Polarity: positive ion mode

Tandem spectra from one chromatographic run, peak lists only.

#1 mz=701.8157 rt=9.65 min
267.118|7, 283.205|7, 291.219|13, 301.872|8, 447.287|8, 616.940|7, 638.942|9, 699.467|7, 699.588|16, 701.819|100

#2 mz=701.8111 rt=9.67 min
117.089|21, 166.129|19, 233.168|12, 279.198|12, 479.004|12, 698.488|15, 698.559|16, 698.969|18, 699.541|12, 701.811|100

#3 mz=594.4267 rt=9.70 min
283.266|12, 289.140|10, 309.328|13, 353.199|10, 363.694|10, 591.401|19, 591.601|11, 592.412|21, 592.457|15, 594.422|100

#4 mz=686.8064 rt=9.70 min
137.105|12, 166.127|8, 169.086|8, 403.251|8, 668.982|8, 683.469|9, 683.558|11, 683.984|8, 684.962|15, 686.799|100

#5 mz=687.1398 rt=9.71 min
99.079|10, 108.084|12, 403.240|9, 647.045|9, 680.146|12, 684.539|14, 685.432|44, 685.499|15, 685.556|17, 687.137|100

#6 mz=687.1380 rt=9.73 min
101.094|14, 351.230|11, 377.219|11, 403.236|14, 683.434|13, 683.542|17, 685.390|13, 685.437|40, 685.550|15, 687.134|100

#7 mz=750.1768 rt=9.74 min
87.045|21, 117.093|18, 215.150|14, 253.165|18, 258.172|13, 512.691|13, 746.518|14, 748.536|17, 748.599|15, 750.170|100

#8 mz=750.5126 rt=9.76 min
215.149|17, 237.163|13, 371.237|20, 380.236|16, 459.270|11, 474.320|12, 611.016|12, 716.043|17, 748.010|18, 750.510|100

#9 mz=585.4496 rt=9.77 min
190.902|9, 217.103|6, 252.126|7, 282.279|6, 283.156|9, 327.193|6, 416.785|6, 419.250|6, 582.533|5, 585.451|100

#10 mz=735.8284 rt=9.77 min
173.076|35, 367.279|46, 390.312|30, 420.296|24, 673.221|29, 682.857|26, 733.491|56, 733.531|56, 734.008|79, 735.823|100

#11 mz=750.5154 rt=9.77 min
99.079|18, 313.883|10, 416.270|10, 435.292|10, 493.733|14, 551.696|11, 551.747|14, 744.882|11, 748.526|21, 750.509|100

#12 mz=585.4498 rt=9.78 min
151.095|3, 198.055|2, 243.024|2, 250.858|3, 424.268|3, 456.337|3, 582.711|3, 583.311|2, 583.860|3, 585.448|100

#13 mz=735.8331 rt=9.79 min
108.084|14, 173.076|18, 362.899|12, 390.291|16, 424.283|11, 733.053|14, 733.359|14, 733.503|15, 734.188|14, 735.832|100

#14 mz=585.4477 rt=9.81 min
132.980|5, 231.049|8, 248.854|6, 251.142|6, 264.993|6, 283.266|5, 355.989|5, 421.230|6, 529.390|7, 585.451|100

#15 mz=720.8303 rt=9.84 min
108.087|15, 185.116|15, 215.157|15, 244.184|16, 291.209|17, 547.367|18, 622.426|16, 717.639|16, 719.211|21, 720.821|100

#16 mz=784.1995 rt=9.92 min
253.166|24, 330.775|24, 598.402|24, 613.509|27, 706.441|24, 778.586|31, 780.604|24, 781.066|35, 782.527|29, 784.201|100

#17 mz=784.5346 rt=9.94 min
166.128|10, 179.116|14, 345.282|10, 687.234|14, 706.171|13, 777.410|11, 780.500|21, 781.661|20, 782.865|19, 784.539|100

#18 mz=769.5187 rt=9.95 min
166.129|17, 335.177|22, 487.308|25, 762.871|16, 765.535|20, 766.902|17, 767.526|25, 767.604|21, 767.864|20, 769.523|100

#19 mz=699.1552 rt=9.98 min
157.125|19, 393.921|12, 467.315|20, 641.929|12, 664.398|12, 695.975|17, 696.489|100, 696.796|28, 696.979|19, 697.501|33

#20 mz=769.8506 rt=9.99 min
129.933|9, 197.126|10, 487.303|9, 741.046|10, 753.527|12, 765.519|10, 766.548|13, 767.531|14, 767.589|9, 769.856|100

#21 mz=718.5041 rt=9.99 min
237.152|31, 495.267|29, 607.370|45, 663.469|57, 715.512|34, 715.543|39, 715.625|34, 716.525|38, 716.563|60, 718.511|100

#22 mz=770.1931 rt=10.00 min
103.077|14, 159.141|13, 195.155|12, 277.895|12, 471.013|12, 726.977|13, 767.541|15, 768.043|14, 768.602|21, 770.190|100

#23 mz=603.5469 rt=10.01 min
107.087|6, 137.059|5, 173.020|6, 214.988|4, 265.124|5, 281.297|5, 475.819|4, 599.976|7, 601.429|13, 603.550|100

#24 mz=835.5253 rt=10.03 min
173.078|100, 174.104|4, 177.100|3, 357.961|3, 827.795|5, 832.895|10, 833.229|16, 833.561|19, 833.843|6, 833.901|5

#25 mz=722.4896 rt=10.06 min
439.204|4, 495.261|8, 551.327|4, 607.401|5, 608.386|5, 663.454|18, 664.458|11, 685.438|100, 686.440|28, 720.818|6

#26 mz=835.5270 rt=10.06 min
173.080|100, 275.095|5, 326.092|5, 603.425|6, 701.670|5, 832.896|8, 832.967|5, 833.241|19, 833.571|14, 833.897|10

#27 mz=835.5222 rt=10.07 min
173.078|100, 174.085|11, 288.122|4, 437.783|4, 736.921|3, 800.687|4, 832.889|10, 833.240|15, 833.568|10, 833.900|11

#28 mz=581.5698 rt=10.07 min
79.054|8, 282.281|100, 283.284|27, 325.321|37, 326.298|16, 326.323|17, 343.340|43, 563.534|14, 564.562|14, 579.405|12

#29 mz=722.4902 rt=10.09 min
383.143|9, 495.265|9, 551.331|9, 607.396|5, 608.388|5, 663.454|16, 664.443|6, 685.438|100, 686.440|30, 720.831|13

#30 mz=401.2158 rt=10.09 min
133.979|4, 173.052|4, 314.940|3, 325.146|4, 352.680|22, 353.682|8, 354.178|4, 389.698|8, 393.984|3, 399.310|100

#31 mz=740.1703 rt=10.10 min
108.086|12, 137.113|11, 279.875|11, 387.235|13, 515.371|13, 685.453|19, 686.436|17, 737.511|20, 738.521|14, 740.168|100

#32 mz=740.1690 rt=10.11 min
163.002|7, 377.253|10, 603.531|7, 685.438|11, 686.430|11, 687.345|7, 737.304|8, 737.501|10, 738.025|9, 740.171|100

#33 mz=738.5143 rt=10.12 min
108.086|100, 213.115|53, 253.193|68, 332.028|68, 467.306|52, 497.337|65, 679.469|50, 734.839|50, 735.819|89, 738.507|56

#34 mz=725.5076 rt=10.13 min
244.161|7, 495.266|7, 663.454|9, 664.457|14, 685.435|100, 686.439|48, 687.455|5, 706.130|9, 707.137|5, 723.510|6

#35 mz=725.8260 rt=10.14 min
186.127|6, 551.329|5, 608.400|6, 663.450|13, 664.459|6, 685.434|100, 686.440|54, 687.443|16, 723.609|7, 725.826|26

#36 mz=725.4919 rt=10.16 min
99.078|8, 108.089|9, 551.332|13, 607.400|9, 685.438|100, 686.441|59, 700.936|8, 722.498|14, 723.500|9, 725.501|35

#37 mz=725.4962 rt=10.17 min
383.143|12, 439.203|8, 495.336|8, 663.452|10, 681.213|10, 685.431|100, 686.442|41, 687.448|17, 721.967|7, 722.500|10

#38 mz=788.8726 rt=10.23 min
81.071|8, 108.087|9, 126.053|10, 173.078|9, 237.113|9, 451.986|10, 453.200|8, 536.955|8, 546.896|9, 788.872|100

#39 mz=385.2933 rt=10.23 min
100.117|4, 130.996|3, 180.049|5, 205.084|4, 217.083|5, 325.202|4, 378.009|3, 383.267|3, 383.308|7, 385.293|100

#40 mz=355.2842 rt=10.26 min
137.081|3, 170.006|3, 176.067|4, 187.038|4, 217.080|4, 251.168|5, 278.828|6, 353.213|4, 353.357|10, 355.284|100

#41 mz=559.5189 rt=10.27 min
173.088|6, 204.985|7, 260.795|5, 281.293|36, 282.278|17, 303.982|5, 391.283|4, 507.399|5, 557.447|5, 559.520|100

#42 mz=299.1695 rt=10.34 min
90.979|100, 133.975|52, 151.005|50, 205.055|45, 230.084|59, 239.234|50, 253.177|98, 257.065|45, 259.154|57, 283.174|43

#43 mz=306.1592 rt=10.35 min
90.969|5, 237.075|7, 260.096|5, 264.862|5, 272.904|9, 275.002|5, 306.161|100

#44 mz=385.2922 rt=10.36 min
80.950|4, 123.042|4, 125.118|4, 184.909|4, 188.949|3, 197.075|4, 289.263|4, 311.150|4, 383.278|11, 385.291|100

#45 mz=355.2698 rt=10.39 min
123.041|37, 214.982|44, 217.115|32, 267.111|58, 289.066|32, 353.189|47, 353.260|37, 353.288|40, 353.356|100

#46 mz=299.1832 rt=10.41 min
115.964|8, 162.996|7, 218.107|8, 228.094|7, 242.142|12, 252.874|8, 258.953|7, 297.149|7, 297.242|17, 299.184|100

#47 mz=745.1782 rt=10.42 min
95.044|9, 175.120|10, 215.146|12, 306.202|9, 578.952|9, 641.306|10, 726.482|8, 735.263|9, 737.499|8, 745.177|100

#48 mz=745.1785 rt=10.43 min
117.090|14, 173.079|18, 363.917|20, 494.057|14, 496.819|15, 531.686|13, 725.500|13, 725.836|20, 741.173|13, 745.173|100

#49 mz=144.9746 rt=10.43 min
114.957|6, 121.966|100, 131.960|17, 133.960|2

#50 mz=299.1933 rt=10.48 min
90.973|74, 131.085|51, 183.033|80, 197.113|54, 231.061|69, 244.114|57, 253.171|100, 283.015|74, 297.125|83, 297.237|49

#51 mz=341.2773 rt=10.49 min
115.973|64, 135.002|100, 192.958|45, 203.235|51, 205.079|38, 231.046|40, 259.129|45, 272.973|36, 282.292|34, 339.144|38
